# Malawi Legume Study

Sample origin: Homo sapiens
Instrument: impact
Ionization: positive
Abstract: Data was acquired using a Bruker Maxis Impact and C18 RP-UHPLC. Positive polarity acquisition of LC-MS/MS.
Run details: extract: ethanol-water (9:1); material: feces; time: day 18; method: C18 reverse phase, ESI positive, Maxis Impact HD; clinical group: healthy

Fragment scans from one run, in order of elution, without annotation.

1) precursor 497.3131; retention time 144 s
peak 129.1399 134
peak 147.0419 172
peak 155.1203 124
peak 225.0934 153
peak 254.9353 127
peak 351.2775 198
peak 471.2717 131
peak 494.2761 248
peak 495.3002 554
peak 497.3124 1000

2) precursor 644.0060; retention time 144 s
peak 112.9933 79
peak 198.1314 86
peak 286.0758 72
peak 297.9051 105
peak 368.0244 79
peak 384.9848 70
peak 387.3628 75
peak 566.1744 77
peak 602.0237 105
peak 644.0107 1000

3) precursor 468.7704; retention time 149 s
peak 126.0535 84
peak 195.1129 130
peak 213.1251 265
peak 310.1714 397
peak 311.1771 230
peak 362.6961 113
peak 362.7263 86
peak 363.2305 93
peak 391.2349 106
peak 468.7686 1000

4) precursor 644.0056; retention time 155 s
peak 226.9113 75
peak 322.0395 77
peak 323.6999 82
peak 337.0775 70
peak 387.3243 77
peak 440.0824 80
peak 460.9646 82
peak 602.0239 143
peak 641.0019 190
peak 644.0142 1000

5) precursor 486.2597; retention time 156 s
peak 145.0295 399
peak 177.0521 536
peak 222.1109 259
peak 236.1339 143
peak 279.1491 134
peak 293.1781 125
peak 310.2163 227
peak 311.2230 125
peak 343.0665 125
peak 486.2647 1000

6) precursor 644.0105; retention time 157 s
peak 258.1327 80
peak 286.9469 71
peak 291.9352 71
peak 332.2204 69
peak 470.4468 102
peak 518.0509 93
peak 561.1177 84
peak 602.0249 104
peak 641.0119 96
peak 644.0156 1000

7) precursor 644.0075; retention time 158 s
peak 155.0867 56
peak 321.9826 53
peak 396.6610 63
peak 451.0741 62
peak 457.0428 60
peak 528.5762 53
peak 582.0112 57
peak 602.0213 56
peak 641.0004 216
peak 644.0087 1000

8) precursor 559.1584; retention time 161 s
peak 118.0860 895
peak 162.0556 1000
peak 190.0439 290
peak 208.0546 367
peak 318.9457 148
peak 334.0948 139
peak 352.0719 157
peak 352.1040 457
peak 353.1051 136
peak 556.3041 154

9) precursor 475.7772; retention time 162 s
peak 195.1091 112
peak 214.1299 122
peak 294.1778 130
peak 310.1725 217
peak 369.7029 124
peak 369.7420 99
peak 370.2184 99
peak 391.2411 89
peak 431.2463 158
peak 475.7743 1000

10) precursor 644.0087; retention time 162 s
peak 402.6838 95
peak 437.2911 98
peak 468.1424 101
peak 539.8429 98
peak 582.1707 125
peak 602.0106 122
peak 603.0173 109
peak 618.9623 114
peak 641.0012 171
peak 644.0086 1000

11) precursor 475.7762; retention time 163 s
peak 86.0969 111
peak 110.0717 170
peak 213.1259 185
peak 214.1217 154
peak 251.1519 210
peak 310.1731 357
peak 321.1917 263
peak 363.2267 116
peak 369.7203 187
peak 475.7803 1000

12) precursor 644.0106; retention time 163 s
peak 104.1252 121
peak 185.1273 140
peak 213.1202 182
peak 386.2400 124
peak 479.0749 124
peak 562.0021 127
peak 563.6279 108
peak 598.2806 111
peak 640.9999 162
peak 644.0090 1000

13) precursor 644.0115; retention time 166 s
peak 218.1296 80
peak 254.9255 113
peak 303.1832 83
peak 329.1493 78
peak 337.2123 95
peak 524.2992 83
peak 640.8320 83
peak 641.0021 138
peak 642.2267 130
peak 644.0132 1000

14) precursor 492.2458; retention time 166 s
peak 177.0489 105
peak 189.0413 86
peak 223.1419 86
peak 265.0811 133
peak 283.9663 79
peak 340.1080 76
peak 355.9422 74
peak 380.1622 76
peak 469.0526 83
peak 492.2505 1000

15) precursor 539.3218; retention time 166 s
peak 147.0460 94
peak 171.1455 108
peak 205.1310 63
peak 206.1212 122
peak 207.1239 40
peak 277.1928 128
peak 393.2863 181
peak 400.1710 38
peak 537.3057 40
peak 539.3211 1000

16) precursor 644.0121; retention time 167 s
peak 197.1268 154
peak 249.1599 110
peak 256.0749 120
peak 359.2895 113
peak 442.9632 110
peak 527.1130 113
peak 541.2670 116
peak 640.9989 158
peak 642.3532 164
peak 644.0114 1000

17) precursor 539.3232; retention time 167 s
peak 100.0780 86
peak 147.0439 228
peak 171.1444 226
peak 206.1180 222
peak 225.9678 61
peak 277.1894 293
peak 295.1187 61
peak 393.2862 193
peak 428.4889 67
peak 539.3228 1000

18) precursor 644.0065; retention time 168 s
peak 414.9661 81
peak 520.0985 86
peak 520.2798 84
peak 532.2994 79
peak 536.7369 107
peak 558.9681 115
peak 578.0856 112
peak 641.5239 193
peak 642.3955 117
peak 644.0101 1000

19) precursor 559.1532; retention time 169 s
peak 140.0720 115
peak 151.0603 122
peak 162.0542 1000
peak 190.0490 534
peak 208.0606 226
peak 288.9278 125
peak 291.9881 122
peak 334.0902 139
peak 352.1041 409
peak 554.9364 128

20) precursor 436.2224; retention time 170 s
peak 121.0581 380
peak 145.0301 339
peak 146.0355 736
peak 147.0470 1000
peak 263.0760 463
peak 291.0610 331
peak 348.1114 430
peak 363.2543 355
peak 419.1974 455
peak 433.2445 537

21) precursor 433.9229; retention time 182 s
peak 145.0375 805
peak 214.0109 927
peak 215.1417 927
peak 223.1541 1000
peak 249.0727 732
peak 304.9428 780
peak 336.0658 732
peak 352.0392 829
peak 371.9365 780
peak 377.0499 756

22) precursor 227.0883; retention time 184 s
peak 83.0900 94
peak 107.0487 153
peak 137.0612 358
peak 153.0512 86
peak 160.9906 104
peak 194.0353 99
peak 198.0119 81
peak 205.0827 81
peak 209.1183 121
peak 227.0877 1000

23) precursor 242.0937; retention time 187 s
peak 137.0601 259
peak 160.9890 28
peak 174.0001 57
peak 179.0009 115
peak 185.0608 28
peak 197.0152 70
peak 215.0210 69
peak 228.0304 27
peak 229.0867 55
peak 242.0940 1000

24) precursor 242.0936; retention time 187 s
peak 122.0377 55
peak 137.0602 262
peak 160.9895 55
peak 179.0013 101
peak 183.0725 51
peak 197.0113 50
peak 198.0231 47
peak 215.0187 72
peak 229.0865 77
peak 242.0936 1000

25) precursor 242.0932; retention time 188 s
peak 122.0383 53
peak 137.0587 450
peak 179.0026 125
peak 197.0111 188
peak 205.0861 60
peak 214.0668 149
peak 215.0229 139
peak 215.1160 53
peak 229.0752 113
peak 242.0941 1000

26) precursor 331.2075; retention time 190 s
peak 81.0689 89
peak 138.0263 99
peak 149.0568 250
peak 194.8782 103
peak 208.0921 106
peak 299.7879 96
peak 301.0532 103
peak 329.1495 96
peak 329.1812 99
peak 331.2086 1000

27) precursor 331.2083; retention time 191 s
peak 149.0553 173
peak 156.0968 88
peak 253.0351 76
peak 257.0378 85
peak 260.0417 88
peak 285.0707 91
peak 291.0991 82
peak 319.0719 91
peak 329.1865 156
peak 331.2074 1000

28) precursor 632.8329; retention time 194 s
peak 215.1352 192
peak 226.1124 171
peak 229.1555 1000
peak 242.0914 129
peak 408.0500 114
peak 426.2896 111
peak 448.4199 111
peak 523.9120 111
peak 525.3222 105
peak 631.2842 123

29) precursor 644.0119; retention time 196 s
peak 147.0498 92
peak 206.9547 92
peak 276.0414 86
peak 431.2585 79
peak 622.0361 205
peak 641.0542 101
peak 641.5218 110
peak 642.0081 83
peak 642.2679 149
peak 644.0117 1000

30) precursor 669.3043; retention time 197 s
peak 145.0261 303
peak 177.0536 1000
peak 178.0616 153
peak 209.0803 200
peak 441.1994 167
peak 443.2216 137
peak 528.1186 160
peak 556.3865 143
peak 622.0263 440
peak 669.3029 377

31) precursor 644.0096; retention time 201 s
peak 365.6509 73
peak 423.5146 108
peak 460.5341 73
peak 465.8443 79
peak 471.7947 73
peak 523.9214 70
peak 546.1286 75
peak 569.5936 73
peak 642.1664 73
peak 644.0115 1000

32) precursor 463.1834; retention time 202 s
peak 110.0704 250
peak 185.0880 122
peak 297.1240 125
peak 315.1052 119
peak 370.1698 202
peak 421.4756 135
peak 427.4354 154
peak 446.1897 131
peak 449.1392 122
peak 463.1878 1000

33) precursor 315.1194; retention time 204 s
peak 84.9590 73
peak 105.0358 70
peak 114.0386 73
peak 135.0814 76
peak 149.0579 1000
peak 150.0653 146
peak 263.1663 78
peak 266.0334 84
peak 278.1327 70
peak 304.0611 89

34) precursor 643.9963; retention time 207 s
peak 213.9210 531
peak 236.8640 469
peak 247.9425 531
peak 417.9915 500
peak 445.1380 484
peak 516.5601 594
peak 521.6387 875
peak 535.2206 484
peak 582.0053 656
peak 602.0128 1000

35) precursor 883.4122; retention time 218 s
peak 201.0550 242
peak 263.0693 183
peak 291.0565 162
peak 323.0886 803
peak 324.0995 160
peak 422.1588 372
peak 439.1938 458
peak 617.2533 630
peak 618.2515 298
peak 883.4152 1000

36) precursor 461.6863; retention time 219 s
peak 137.0595 234
peak 165.0271 120
peak 183.0074 113
peak 242.0444 117
peak 247.1145 124
peak 328.1048 117
peak 384.1999 138
peak 426.2251 141
peak 458.2809 141
peak 461.6868 1000

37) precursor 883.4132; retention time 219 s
peak 201.0605 218
peak 323.0881 784
peak 324.0901 170
peak 422.1641 208
peak 439.1869 553
peak 589.2558 176
peak 590.2450 136
peak 617.2492 543
peak 618.2554 164
peak 883.4145 1000

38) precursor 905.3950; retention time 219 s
peak 254.0911 49
peak 325.1059 47
peak 364.9966 46
peak 499.5894 44
peak 609.8304 47
peak 611.2328 50
peak 617.7119 62
peak 705.5864 69
peak 903.3741 67
peak 905.3950 1000

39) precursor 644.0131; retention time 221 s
peak 135.0802 112
peak 193.0005 78
peak 252.9122 78
peak 255.1467 78
peak 306.9434 78
peak 374.2520 91
peak 398.1994 78
peak 627.7871 86
peak 641.0084 165
peak 644.0130 1000

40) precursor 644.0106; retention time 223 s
peak 215.1407 544
peak 300.2537 526
peak 469.7282 667
peak 503.7231 632
peak 597.0960 526
peak 601.7031 579
peak 603.6783 579
peak 610.0480 597
peak 622.0356 1000
peak 642.2821 667

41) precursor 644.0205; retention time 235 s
peak 84.0824 652
peak 279.0691 674
peak 281.0587 718
peak 313.1195 739
peak 330.8656 826
peak 400.2159 805
peak 402.3210 805
peak 558.0998 848
peak 587.0367 1000
peak 642.2857 805

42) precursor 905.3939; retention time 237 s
peak 140.0694 123
peak 229.1654 111
peak 329.1232 111
peak 370.7041 102
peak 443.1765 105
peak 594.3698 99
peak 613.2479 132
peak 686.2031 105
peak 903.3737 102
peak 905.3914 1000

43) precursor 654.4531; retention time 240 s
peak 204.0916 144
peak 213.1569 122
peak 215.0502 138
peak 256.1585 135
peak 337.1056 248
peak 338.1119 119
peak 495.1898 110
peak 617.2708 122
peak 650.8314 116
peak 654.4547 1000

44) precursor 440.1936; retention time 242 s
peak 137.8691 114
peak 145.0283 367
peak 176.0487 117
peak 177.0535 1000
peak 178.0551 120
peak 206.9760 133
peak 323.0576 149
peak 325.0997 240
peak 335.1449 127
peak 351.0848 198

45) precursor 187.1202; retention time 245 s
peak 84.9611 174
peak 85.0305 111
peak 95.0475 84
peak 98.9848 84
peak 137.1254 96
peak 148.0206 96
peak 167.0726 156
peak 181.0169 81
peak 181.9720 93
peak 187.1184 1000

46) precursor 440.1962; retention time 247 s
peak 145.0300 202
peak 146.0390 63
peak 177.0536 1000
peak 178.0588 174
peak 241.0117 53
peak 291.1299 57
peak 308.0674 216
peak 325.1029 113
peak 351.0780 145
peak 352.0887 64

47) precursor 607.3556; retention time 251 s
peak 89.0595 941
peak 102.0694 374
peak 124.0801 361
peak 133.0857 1000
peak 146.0921 517
peak 166.0904 336
peak 177.1117 676
peak 188.1043 371
peak 199.1214 293
peak 221.1372 380

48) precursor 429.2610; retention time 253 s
peak 147.0392 52
peak 229.1277 50
peak 276.1995 57
peak 284.1862 52
peak 299.1409 71
peak 353.0833 54
peak 372.2090 56
peak 377.1010 57
peak 385.1738 54
peak 429.2645 1000

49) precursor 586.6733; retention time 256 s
peak 89.0617 644
peak 102.0667 300
peak 124.0809 259
peak 133.0858 1000
peak 146.0925 221
peak 166.0874 356
peak 168.1053 290
peak 175.0897 196
peak 177.1105 352
peak 221.1414 180

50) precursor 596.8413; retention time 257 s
peak 89.0623 608
peak 102.0706 307
peak 124.0804 510
peak 133.0871 722
peak 144.0763 726
peak 146.0945 307
peak 177.1120 1000
peak 188.1038 484
peak 232.1309 598
peak 249.1136 278

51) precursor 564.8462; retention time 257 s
peak 80.0554 228
peak 87.0453 312
peak 89.0595 996
peak 102.0676 397
peak 124.0796 304
peak 133.0862 1000
peak 146.0936 455
peak 155.0999 297
peak 168.1078 195
peak 177.1126 608

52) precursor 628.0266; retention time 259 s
peak 87.0434 469
peak 89.0609 701
peak 102.0691 306
peak 124.0812 320
peak 133.0867 1000
peak 146.0946 491
peak 166.0905 430
peak 177.1120 552
peak 199.1258 328
peak 210.1184 310

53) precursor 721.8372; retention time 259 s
peak 89.0609 694
peak 102.0683 178
peak 117.0977 144
peak 124.0825 164
peak 133.0852 1000
peak 146.0936 219
peak 155.0973 250
peak 177.1116 589
peak 199.1221 225
peak 299.1349 164

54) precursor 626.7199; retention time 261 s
peak 80.0551 328
peak 89.0608 621
peak 102.0687 291
peak 124.0815 365
peak 133.0866 462
peak 168.1098 183
peak 177.1126 316
peak 221.1372 224
peak 623.0317 1000
peak 624.0394 564

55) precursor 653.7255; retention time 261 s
peak 89.0605 1000
peak 102.0690 411
peak 124.0831 512
peak 133.0848 1000
peak 146.0930 230
peak 155.1006 227
peak 168.1085 227
peak 177.1109 479
peak 199.1262 278
peak 221.1370 265

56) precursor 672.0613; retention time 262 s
peak 80.0559 266
peak 89.0586 1000
peak 102.0695 282
peak 133.0852 904
peak 144.0793 229
peak 155.1003 365
peak 168.1053 466
peak 177.1149 672
peak 199.1263 376
peak 221.1390 376

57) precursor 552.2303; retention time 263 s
peak 89.0602 471
peak 102.0697 232
peak 133.0860 522
peak 395.2166 365
peak 413.2355 645
peak 431.2471 310
peak 493.1900 510
peak 511.2030 574
peak 529.2177 1000
peak 530.2232 268

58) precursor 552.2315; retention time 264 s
peak 124.0813 109
peak 395.2196 147
peak 413.2343 307
peak 414.2415 182
peak 431.2498 117
peak 493.1928 265
peak 511.2025 162
peak 529.2117 1000
peak 530.2181 237
peak 531.2275 111

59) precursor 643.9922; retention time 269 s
peak 98.9859 337
peak 133.0876 587
peak 156.0782 619
peak 174.0703 337
peak 177.0483 1000
peak 304.1235 337
peak 395.1216 435
peak 560.0886 359
peak 624.0437 424
peak 630.0713 435

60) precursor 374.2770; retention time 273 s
peak 145.1015 57
peak 213.1629 79
peak 227.1794 51
peak 239.1793 89
peak 245.1543 76
peak 254.2034 67
peak 337.2506 64
peak 355.2632 1000
peak 356.2669 279
peak 374.2766 101

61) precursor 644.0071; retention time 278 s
peak 147.0564 91
peak 155.1055 109
peak 337.1049 106
peak 357.0647 97
peak 361.9149 97
peak 479.0916 129
peak 516.1967 100
peak 548.1914 151
peak 639.8775 100
peak 644.0167 1000

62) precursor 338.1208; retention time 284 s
peak 132.9294 558
peak 172.0936 582
peak 250.8464 605
peak 277.2101 605
peak 284.9834 489
peak 289.0694 605
peak 298.0470 582
peak 299.1206 1000
peak 303.0664 535
peak 314.0538 489

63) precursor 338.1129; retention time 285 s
peak 79.0530 77
peak 165.0660 69
peak 226.2387 75
peak 233.1010 77
peak 261.1146 86
peak 268.0245 72
peak 321.2358 88
peak 328.1915 69
peak 331.2212 77
peak 338.1093 1000

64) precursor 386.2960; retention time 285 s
peak 95.0850 841
peak 144.1044 698
peak 165.1665 762
peak 183.1732 682
peak 189.1625 524
peak 197.1888 635
peak 275.0995 476
peak 317.0836 571
peak 326.0523 492
peak 327.2079 1000

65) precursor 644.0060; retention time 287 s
peak 155.0968 72
peak 180.1031 94
peak 435.9532 72
peak 440.4482 72
peak 572.3973 70
peak 576.6209 94
peak 618.9646 72
peak 624.0240 72
peak 641.0007 131
peak 644.0131 1000

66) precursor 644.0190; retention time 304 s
peak 414.0920 99
peak 475.0211 125
peak 517.8474 106
peak 520.2419 109
peak 596.0179 157
peak 603.8331 138
peak 616.3579 106
peak 631.9272 112
peak 641.8207 106
peak 644.0137 1000

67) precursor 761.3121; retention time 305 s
peak 239.1172 30
peak 241.1318 86
peak 299.1395 1000
peak 300.1423 115
peak 405.1728 33
peak 457.1731 48
peak 475.1707 778
peak 476.1777 203
peak 585.2619 29
peak 761.3012 62

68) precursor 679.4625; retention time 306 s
peak 226.0985 53
peak 263.8930 53
peak 299.1530 56
peak 333.2097 51
peak 357.9797 53
peak 369.0547 61
peak 498.0010 54
peak 537.0239 56
peak 653.2017 59
peak 679.4612 1000

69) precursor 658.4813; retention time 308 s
peak 115.0755 181
peak 117.0907 1000
peak 135.0995 168
peak 175.1111 122
peak 233.1771 434
peak 234.1767 148
peak 291.2237 296
peak 368.2730 138
peak 447.3542 138
peak 640.9998 132

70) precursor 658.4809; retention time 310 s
peak 99.0807 113
peak 101.0982 235
peak 117.0907 742
peak 118.0930 371
peak 128.0199 126
peak 175.1331 1000
peak 233.1615 129
peak 349.2350 116
peak 357.2652 205
peak 490.0441 132

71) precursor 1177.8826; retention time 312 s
peak 147.1206 43
peak 243.2162 32
peak 339.2689 63
peak 357.2788 1000
peak 358.2479 47
peak 358.2827 211
peak 375.2942 93
peak 785.5927 434
peak 786.6000 168
peak 787.6076 43

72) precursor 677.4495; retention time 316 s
peak 195.0299 100
peak 217.1488 116
peak 287.0839 113
peak 426.7641 93
peak 589.2418 90
peak 598.5980 146
peak 613.8544 93
peak 631.2612 120
peak 654.5983 173
peak 677.4421 1000

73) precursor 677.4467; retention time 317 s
peak 140.1054 103
peak 165.1075 110
peak 168.9899 141
peak 253.1431 107
peak 259.1161 100
peak 300.1663 100
peak 346.9236 114
peak 439.0374 107
peak 585.0220 103
peak 677.4391 1000

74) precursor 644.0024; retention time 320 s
peak 119.0776 790
peak 133.0727 737
peak 135.0849 1000
peak 139.0140 842
peak 361.1754 842
peak 466.1608 842
peak 485.7985 815
peak 541.6436 842
peak 584.1725 973
peak 593.2333 842

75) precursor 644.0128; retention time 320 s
peak 379.9964 100
peak 417.2592 120
peak 477.0486 124
peak 485.1534 103
peak 578.2118 120
peak 587.2650 100
peak 595.0279 100
peak 600.2673 113
peak 604.0217 131
peak 644.0113 1000

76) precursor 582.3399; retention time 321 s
peak 82.9857 111
peak 102.0647 111
peak 151.1496 133
peak 154.9766 167
peak 155.0130 105
peak 174.0557 361
peak 192.0625 1000
peak 355.2713 185
peak 392.4273 136
peak 444.4905 105

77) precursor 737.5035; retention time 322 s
peak 276.1542 75
peak 290.9464 73
peak 305.9911 75
peak 313.9214 71
peak 371.1595 75
peak 510.8320 79
peak 548.1795 77
peak 686.9838 71
peak 735.4706 112
peak 737.5098 1000

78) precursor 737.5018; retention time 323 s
peak 140.0715 35
peak 184.0720 32
peak 185.0917 32
peak 408.8050 39
peak 521.0682 34
peak 606.8910 32
peak 659.9548 30
peak 666.9612 33
peak 716.0279 31
peak 737.5062 1000

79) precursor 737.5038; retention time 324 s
peak 181.1252 17
peak 249.1934 18
peak 496.2010 14
peak 539.0555 16
peak 590.9930 16
peak 620.5107 16
peak 644.0482 14
peak 672.9713 15
peak 715.5414 14
peak 737.5020 1000

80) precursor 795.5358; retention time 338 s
peak 147.0689 92
peak 184.0694 87
peak 240.0863 57
peak 302.1629 57
peak 367.9164 59
peak 425.0435 57
peak 478.0689 66
peak 551.2900 54
peak 729.5787 59
peak 795.5418 1000

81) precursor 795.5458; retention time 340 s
peak 166.1335 19
peak 184.0771 41
peak 229.1528 20
peak 447.2946 22
peak 463.2983 20
peak 664.8597 23
peak 745.5061 20
peak 763.0115 21
peak 793.5215 19
peak 795.5449 1000

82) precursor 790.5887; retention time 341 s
peak 147.0496 337
peak 169.0562 380
peak 184.0730 1000
peak 228.1122 326
peak 229.0073 326
peak 644.2321 348
peak 646.8123 326
peak 730.7177 391
peak 769.1252 359
peak 790.5961 522

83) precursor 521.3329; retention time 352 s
peak 104.1068 489
peak 125.0000 101
peak 184.0724 1000
peak 185.0778 80
peak 258.1101 68
peak 337.2693 46
peak 338.2784 35
peak 341.3029 36
peak 404.6512 42
peak 502.3208 47

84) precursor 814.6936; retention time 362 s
peak 163.0688 40
peak 184.0148 44
peak 184.0721 1000
peak 386.0639 31
peak 480.1652 49
peak 670.5972 36
peak 711.4331 37
peak 732.5518 36
peak 734.0552 34
peak 814.6866 277

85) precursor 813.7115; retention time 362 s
peak 124.9968 77
peak 184.0728 1000
peak 185.0760 69
peak 252.2806 22
peak 348.0694 21
peak 374.9638 25
peak 459.2514 31
peak 754.1589 23
peak 810.6266 22

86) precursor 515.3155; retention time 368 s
peak 104.1095 581
peak 146.9816 325
peak 247.1468 123
peak 313.2712 175
peak 368.7266 149
peak 459.2505 601
peak 478.2144 143
peak 513.3008 166
peak 513.8137 172
peak 515.3166 1000

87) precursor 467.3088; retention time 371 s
peak 117.0896 114
peak 159.0124 97
peak 216.0551 110
peak 293.1381 110
peak 299.2592 193
peak 327.2868 124
peak 398.8999 135
peak 406.1475 103
peak 465.2647 148
peak 467.3130 1000

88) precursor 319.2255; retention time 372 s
peak 92.0586 33
peak 115.0758 30
peak 251.1227 27
peak 275.0146 27
peak 276.8590 37
peak 285.9462 30
peak 296.1339 43
peak 298.2743 37
peak 310.0927 26
peak 319.2253 1000

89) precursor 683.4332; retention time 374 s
peak 244.0441 50
peak 266.2926 55
peak 287.0593 53
peak 418.6534 51
peak 423.2307 45
peak 451.1651 41
peak 537.0492 57
peak 538.5283 64
peak 597.3153 62
peak 683.4338 1000

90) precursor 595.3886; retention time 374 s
peak 171.0681 86
peak 243.1262 89
peak 313.1581 104
peak 335.0898 107
peak 339.2840 95
peak 358.0470 89
peak 509.2648 155
peak 525.5403 104
peak 541.5128 92
peak 595.3812 1000

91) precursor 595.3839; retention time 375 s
peak 186.0996 35
peak 313.2707 43
peak 365.1949 33
peak 410.0346 38
peak 426.8214 41
peak 476.2548 41
peak 509.2728 56
peak 516.6147 43
peak 592.2584 34
peak 595.3791 1000

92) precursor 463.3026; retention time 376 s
peak 107.0861 93
peak 141.1270 52
peak 184.0721 56
peak 186.1173 74
peak 207.9756 54
peak 249.1294 54
peak 417.2410 95
peak 418.2292 60
peak 434.1140 50
peak 463.3020 1000

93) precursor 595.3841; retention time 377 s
peak 104.1077 54
peak 154.8857 47
peak 155.0654 50
peak 204.9415 40
peak 287.1534 43
peak 339.2880 47
peak 509.2692 40
peak 540.7117 47
peak 592.4764 60
peak 595.3845 1000

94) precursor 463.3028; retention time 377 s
peak 206.1314 37
peak 220.0238 31
peak 292.3169 46
peak 310.3206 34
peak 338.1622 52
peak 377.1942 48
peak 399.1609 33
peak 416.1794 40
peak 434.7803 40
peak 463.3051 1000

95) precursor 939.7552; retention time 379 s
peak 321.2097 65
peak 339.2214 326
peak 340.2251 65
peak 345.2361 92
peak 357.2314 436
peak 358.2350 76
peak 375.2416 198
peak 639.4887 1000
peak 640.4925 423
peak 641.4949 79

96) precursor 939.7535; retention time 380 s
peak 321.2091 115
peak 339.2219 603
peak 340.2246 139
peak 345.2362 51
peak 357.2310 562
peak 358.2399 102
peak 375.2417 255
peak 639.4876 1000
peak 640.4918 474
peak 641.4980 68

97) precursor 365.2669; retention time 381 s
peak 130.9411 17
peak 163.1470 23
peak 215.1896 15
peak 222.2495 15
peak 293.9506 14
peak 316.9020 15
peak 323.2339 16
peak 339.2320 18
peak 347.2281 17
peak 365.2666 1000

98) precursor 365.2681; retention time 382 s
peak 120.0896 22
peak 133.9686 26
peak 159.1074 25
peak 163.1425 22
peak 242.1903 22
peak 323.2500 32
peak 357.2437 29
peak 359.2572 24
peak 363.2421 34
peak 365.2657 1000

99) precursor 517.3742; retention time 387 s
peak 90.9762 78
peak 95.0877 103
peak 125.0008 148
peak 184.0730 136
peak 197.1167 72
peak 261.1218 103
peak 298.9824 70
peak 319.1271 89
peak 471.5538 70
peak 517.3686 1000

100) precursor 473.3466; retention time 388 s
peak 117.0842 86
peak 251.0491 72
peak 299.2622 192
peak 326.1482 92
peak 336.8911 86
peak 350.1983 83
peak 398.1462 95
peak 426.2614 86
peak 465.0717 75
peak 473.3429 1000
